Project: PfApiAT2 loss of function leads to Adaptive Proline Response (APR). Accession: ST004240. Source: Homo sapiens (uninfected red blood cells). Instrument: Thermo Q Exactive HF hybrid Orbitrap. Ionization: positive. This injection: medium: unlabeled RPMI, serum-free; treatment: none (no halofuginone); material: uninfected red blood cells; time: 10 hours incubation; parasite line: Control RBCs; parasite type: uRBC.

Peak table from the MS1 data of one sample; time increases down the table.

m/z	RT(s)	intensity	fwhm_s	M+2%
80.728	439	4.2e5	3	-
77.950	439	4.0e5	3	-
312.040	439	3.1e5	2	-
725.049	439	2.5e5	3	-
88.170	439	2.3e5	3	-
80.616	440	7.5e5	2	-
442.260	440	3.2e5	2	-
104.107	440	2.7e6	2	-
791.527	440	1.0e6	3	-
675.542	441	2.2e6	3	-
186.218	441	3.2e5	4	-
188.070	441	1.3e6	3	-
711.539	441	1.9e6	3	12
779.526	441	6.0e5	3	-
123.092	441	6.6e5	4	-
306.192	441	2.3e5	3	-
515.262	442	4.1e5	2	-
216.922	442	7.2e5	6	-
218.919	442	2.2e5	6	-
185.115	442	1.6e6	9	-
337.113	442	9.5e5	3	-
636.879	442	4.4e5	7	-
210.052	442	3.4e5	3	-
431.916	443	2.6e6	7	4
765.511	443	1.4e6	4	-
771.351	443	6.4e5	6	-
568.892	443	5.9e5	7	-
296.943	443	2.2e5	5	-
703.363	443	3.5e5	4	-
238.067	443	3.2e5	8	-
420.884	443	2.7e5	4	-
70.540	443	4.8e5	7	-
737.357	443	4.6e5	6	-
85.649	443	3.1e5	3	-
736.856	444	1.9e6	6	-
668.869	444	7.2e5	6	-
277.098	444	4.0e5	8	-
78.095	444	3.8e5	6	-
93.203	444	2.8e5	7	-
160.968	444	7.1e5	7	-
132.003	445	6.6e5	8	-
669.370	445	2.9e5	2	-
199.990	445	2.2e5	3	-
226.973	445	2.3e5	5	-
92.981	445	4.3e5	8	-
90.974	446	6.5e5	2	-
102.128	446	1.2e6	2	-
203.223	446	7.2e5	6	-
85.649	446	2.7e5	2	-
226.963	446	1.6e6	2	-
90.980	446	8.9e5	7	-
158.971	446	6.2e5	2	-
304.058	447	2.6e5	6	-
237.074	447	5.9e5	7	-
158.957	447	5.8e5	5	-
129.139	447	3.3e5	10	-
103.131	447	6.0e5	1	-
158.958	447	4.9e5	4	-
214.085	449	3.7e5	5	-
111.092	449	3.4e5	3	-
72.081	449	4.3e5	2	-
146.165	449	2.3e6	10	-
669.493	449	2.7e5	2	-
186.212	449	2.6e5	2	-
118.123	449	3.3e5	2	-
162.050	450	8.2e5	1	-
104.107	450	1.2e6	3	-
144.982	450	6.2e5	4	-
130.159	450	2.8e6	2	-
72.081	450	1.7e6	1	-
124.087	450	5.3e5	4	-
214.079	450	2.5e5	15	-
103.125	450	2.4e5	2	-
202.180	450	2.3e5	4	-
162.050	451	2.6e6	1	-
118.086	451	2.4e6	1	-
222.098	451	4.8e5	4	-
114.128	451	3.4e5	3	-
145.108	451	2.6e5	3	-
181.025	451	2.3e5	3	-
126.136	451	1.1e6	1	-
80.131	451	5.2e5	1	-
86.096	451	2.2e5	1	-
286.201	452	2.6e5	4	-
80.948	452	5.1e5	2	-
159.030	452	3.3e5	13	-
501.987	453	4.2e5	3	-
230.037	453	7.0e5	3	-
433.999	453	4.6e5	3	-
366.011	453	2.8e5	3	-
369.097	453	5.8e5	3	-
301.110	453	4.0e5	2	-
171.149	453	3.4e5	12	-
442.049	454	2.2e5	4	-
306.074	454	2.2e6	4	-
238.087	454	3.8e5	4	-
309.160	454	3.3e5	2	-
127.140	454	6.9e5	4	-
377.148	454	5.9e5	3	-
594.485	454	3.1e5	4	-
510.037	454	2.3e5	3	-
385.198	454	2.2e5	3	-
125.130	455	2.9e5	4	-
703.572	455	2.6e5	9	-
335.313	455	1.6e6	14	-
163.133	455	1.3e6	8	-
196.169	455	1.0e6	14	-
184.108	455	9.7e5	3	-
186.213	455	3.3e5	7	-
157.097	455	2.4e5	4	-
285.334	456	3.3e5	13	-
186.230	456	3.2e5	10	-
144.982	456	8.6e5	5	47
132.102	456	6.5e5	12	-
199.144	456	4.4e5	4	-
393.017	456	3.7e5	4	-
86.096	456	2.9e5	5	-
244.129	456	2.8e5	5	-
83.060	456	7.5e5	9	-
199.188	456	2.3e5	13	-
231.116	456	4.2e5	13	-
594.376	456	2.5e5	4	-
614.339	456	2.2e5	3	-
160.022	456	2.2e5	13	-
230.140	457	3.5e5	11	-
100.112	457	2.5e5	11	-
164.930	457	2.3e6	4	-
349.053	457	9.4e5	4	-
232.917	457	5.8e5	3	-
254.899	457	2.8e5	4	-
199.180	457	2.4e5	3	-
172.094	457	2.3e5	3	-
142.948	457	2.4e6	3	-
202.216	457	1.1e6	11	-
137.045	457	7.4e5	4	-
371.035	457	6.8e5	4	-
110.097	457	6.2e5	2	-
283.018	457	2.7e5	5	-
546.353	457	6.9e5	4	9
124.087	457	5.6e5	8	-
247.166	457	4.5e5	11	-
124.938	457	2.2e5	3	-
118.123	458	7.2e5	2	-
143.154	458	2.7e5	11	-
107.070	458	2.5e5	13	-
242.925	458	1.9e6	2	8
214.081	458	2.3e5	4	-
180.904	458	2.1e6	2	-
110.097	458	8.2e5	2	-
106.951	458	7.4e5	3	-
174.938	458	5.7e5	2	-
248.891	458	4.1e5	2	-
164.128	458	3.1e5	6	-
337.132	458	3.0e5	3	-
181.025	458	2.7e5	4	-
336.316	458	2.3e5	10	-
83.060	459	7.1e5	3	-
158.922	459	1.2e6	2	-
264.865	459	4.9e5	2	-
258.899	459	2.5e6	2	14
387.009	459	3.8e5	2	-
410.847	459	3.3e5	2	-
494.809	459	2.4e5	2	-
198.876	459	4.4e5	2	-
342.860	459	3.9e5	2	-
348.826	459	3.7e5	2	-
432.787	459	2.4e5	1	-
280.838	460	6.7e5	2	-
176.894	460	6.3e5	6	-
364.800	460	5.6e5	2	-
426.821	460	5.4e5	2	-
510.783	460	4.8e5	2	38
112.896	460	4.8e5	13	-
594.744	460	2.2e5	2	-
123.928	460	7.5e5	1	-
122.920	460	5.1e5	2	-
448.761	460	3.1e5	2	-
102.128	460	1.4e6	2	-
124.928	460	4.1e5	2	-
358.834	461	1.4e6	9	32
122.920	461	6.5e5	1	-
442.795	461	2.2e6	8	-
214.849	461	2.1e6	10	-
296.812	461	1.5e6	8	-
380.773	461	1.5e6	6	-
528.755	461	9.1e5	8	-
610.717	461	7.9e5	7	-
444.793	461	7.7e5	8	-
464.735	461	6.2e5	7	-
694.678	461	5.1e5	7	-
612.715	461	4.5e5	6	-
632.657	461	4.0e5	6	-
696.676	461	3.8e5	7	-
634.655	461	2.4e5	6	-
382.771	461	5.2e5	6	-
778.639	461	4.5e5	6	-
125.926	461	2.8e5	5	-
546.727	462	1.6e6	4	-
712.650	462	1.5e6	4	33
298.810	462	4.2e5	7	-
378.803	462	3.5e5	4	-
526.757	462	2.0e6	8	-
794.613	462	1.9e6	4	-
123.928	462	1.8e6	2	-
418.729	462	3.6e5	6	-
780.637	462	3.4e5	6	-
466.733	462	3.1e5	6	-
716.618	462	2.6e5	6	-
462.765	462	1.0e6	5	-
201.088	462	5.8e5	7	-
548.696	462	4.6e5	7	-
72.710	462	2.2e5	5	-
294.842	463	2.7e6	5	-
710.652	463	2.4e6	4	-
796.611	463	1.5e6	4	30
210.882	463	1.2e6	5	-
126.921	463	9.8e5	6	-
630.687	463	5.5e5	4	-
548.725	463	2.7e5	3	-
550.695	463	2.8e5	6	-
795.615	463	3.1e5	4	-
711.654	464	2.2e5	5	-
123.928	464	1.3e6	1	-
123.080	464	3.2e5	4	-
122.770	464	2.9e5	4	-
223.972	464	6.3e5	3	-
122.920	465	7.6e5	4	-
261.927	465	5.3e5	3	-
646.287	465	1.6e6	4	13
345.889	465	4.0e5	3	-
730.248	465	3.8e5	4	-
279.938	466	4.2e5	4	-
363.899	466	4.1e5	4	-
130.050	466	2.3e5	3	-
148.060	466	5.9e5	3	-
195.977	466	2.8e6	4	17
546.353	466	3.6e5	4	-
130.159	467	1.5e6	3	-
120.066	467	1.5e6	4	-
102.055	467	3.9e5	4	-
130.086	467	2.7e5	5	-
186.212	467	2.4e5	3	-
180.003	467	3.3e5	5	-
174.896	468	2.8e6	10	-
644.271	468	4.5e5	3	-
349.883	468	4.1e5	4	-
265.922	468	3.7e5	4	-
426.821	468	3.3e5	8	-
544.337	468	2.4e5	3	-
548.311	468	8.2e5	3	-
280.838	468	3.7e5	7	-
510.783	468	3.3e5	6	-
106.050	469	1.5e6	4	-
510.355	469	6.5e5	4	-
165.987	469	6.2e5	4	-
333.909	469	2.7e5	4	-
72.081	469	2.6e5	3	-
186.230	469	2.4e5	7	-
86.096	469	2.2e5	2	-
258.899	470	1.1e6	10	-
214.085	470	5.2e5	1	-
130.159	470	2.7e6	4	-
196.878	470	1.4e6	12	-
150.112	470	7.0e5	4	-
301.094	470	7.0e5	4	8
164.128	470	5.1e5	5	-
263.138	470	3.3e5	4	-
188.068	470	2.4e5	3	-
520.340	471	1.8e6	3	-
558.294	471	1.4e6	3	-
186.213	471	3.0e5	5	-
141.958	471	2.3e5	5	-
86.096	471	3.2e5	1	-
619.259	471	5.8e5	5	-
620.254	471	3.7e5	4	-
510.391	471	2.7e5	3	-
198.876	472	2.2e5	12	-
214.840	472	2.7e5	5	-
124.923	472	2.4e6	4	-
618.255	472	2.0e6	5	-
212.842	472	1.4e6	5	-
144.982	472	7.8e5	10	-
702.216	472	3.2e5	4	-
184.073	472	2.4e5	5	-
686.243	473	2.9e5	4	22
586.308	473	2.6e5	4	-
214.079	473	2.5e5	8	-
602.282	473	1.3e6	5	12
196.868	473	8.2e5	5	-
174.886	473	7.3e5	6	-
86.096	473	4.2e5	3	-
478.328	473	2.2e5	3	-
165.966	474	1.7e6	1	-
75.100	474	1.1e6	5	-
214.085	474	5.6e5	4	-
222.046	474	2.5e6	3	7
182.985	474	5.8e5	4	-
207.022	474	5.1e5	3	-
284.125	474	5.0e5	4	-
287.038	474	4.9e5	3	-
242.925	474	2.8e5	13	-
180.894	474	2.3e5	7	-
102.128	474	2.7e6	4	-
158.922	474	5.1e5	18	-
199.101	474	4.9e5	5	-
146.980	474	3.3e5	10	-
72.081	474	3.3e5	6	-
508.375	474	3.2e5	3	-
186.213	475	3.6e5	6	-
348.069	475	4.5e5	7	-
180.904	475	4.4e5	17	-
661.298	475	3.9e5	2	21
159.969	475	2.2e5	3	-
124.087	476	5.5e5	10	-
546.332	476	2.9e5	3	-
580.243	476	2.6e5	2	-
214.081	476	2.3e5	31	-
520.280	476	3.1e5	3	-
233.954	476	2.6e5	3	-
186.232	476	2.5e5	12	-
317.915	477	5.9e5	4	-
360.957	477	4.7e5	3	-
186.214	477	4.1e5	5	-
249.928	477	3.1e5	4	-
292.970	477	2.6e5	3	-
333.889	477	2.2e5	4	-
149.993	477	2.7e6	3	8
134.019	477	1.0e6	3	-
276.996	477	4.1e5	3	-
168.872	477	2.5e5	6	-
261.022	477	2.2e5	2	-
344.983	477	6.1e5	3	14
301.941	477	5.5e5	3	-
211.915	477	3.7e5	3	-
329.009	477	2.6e5	3	-
285.967	477	2.2e5	4	-
116.107	478	6.1e5	5	-
86.096	478	2.5e5	4	-
114.092	478	2.5e5	12	-
86.909	478	1.9e6	4	-
482.360	479	1.2e6	4	5
285.334	479	3.5e5	39	-
90.091	479	2.0e6	2	-
520.316	479	1.4e6	4	-
104.107	479	1.2e6	11	-
244.154	479	6.3e5	3	-
405.984	479	2.4e5	4	-
330.072	480	9.0e5	4	-
132.102	480	3.7e5	28	-
118.061	480	3.3e5	4	-
384.002	480	3.0e5	4	-
346.046	480	1.3e6	4	12
90.055	480	1.2e6	2	-
124.087	480	7.1e5	5	-
368.028	480	3.7e5	4	-
179.048	480	2.4e5	4	-
142.086	480	2.2e5	18	-
90.091	480	2.8e6	1	-
86.909	480	1.3e6	3	-
120.102	481	5.5e5	5	-
72.081	481	4.2e5	4	-
83.060	481	4.2e5	27	-
90.977	481	2.5e5	22	-
146.165	481	1.1e6	20	-
75.100	482	1.3e6	9	-
133.061	482	1.2e6	2	-
278.116	482	3.4e5	7	-
174.160	482	2.4e5	14	-
192.003	482	4.4e5	4	-
316.072	482	2.6e6	4	9
207.977	482	5.0e5	4	-
86.060	482	3.4e5	4	-
176.029	482	2.2e5	4	-
131.118	482	2.9e5	4	-
142.948	483	3.3e5	17	-
562.326	483	3.3e5	4	-
186.213	484	4.7e5	16	-
214.079	484	3.0e5	34	-
299.043	484	2.6e6	3	8
261.087	484	2.3e6	3	-
284.330	484	1.6e6	98	-
135.977	484	1.1e6	4	-
200.128	484	9.6e5	3	-
120.003	484	8.4e5	4	-
412.031	484	5.6e5	2	-
428.005	484	5.6e5	2	26
283.069	484	4.8e5	3	-
398.978	484	3.9e5	3	-
287.925	484	2.9e5	5	-
383.004	484	2.8e5	3	-
187.219	484	2.3e5	9	-
248.964	484	2.6e5	2	-
192.998	485	1.4e6	5	7
155.042	485	6.8e5	6	-
316.952	485	3.9e5	3	-
87.055	485	5.6e5	6	-
210.970	485	3.6e5	5	-
305.986	485	2.6e5	3	-
144.982	485	7.5e5	2	-
123.081	485	3.6e5	11	-
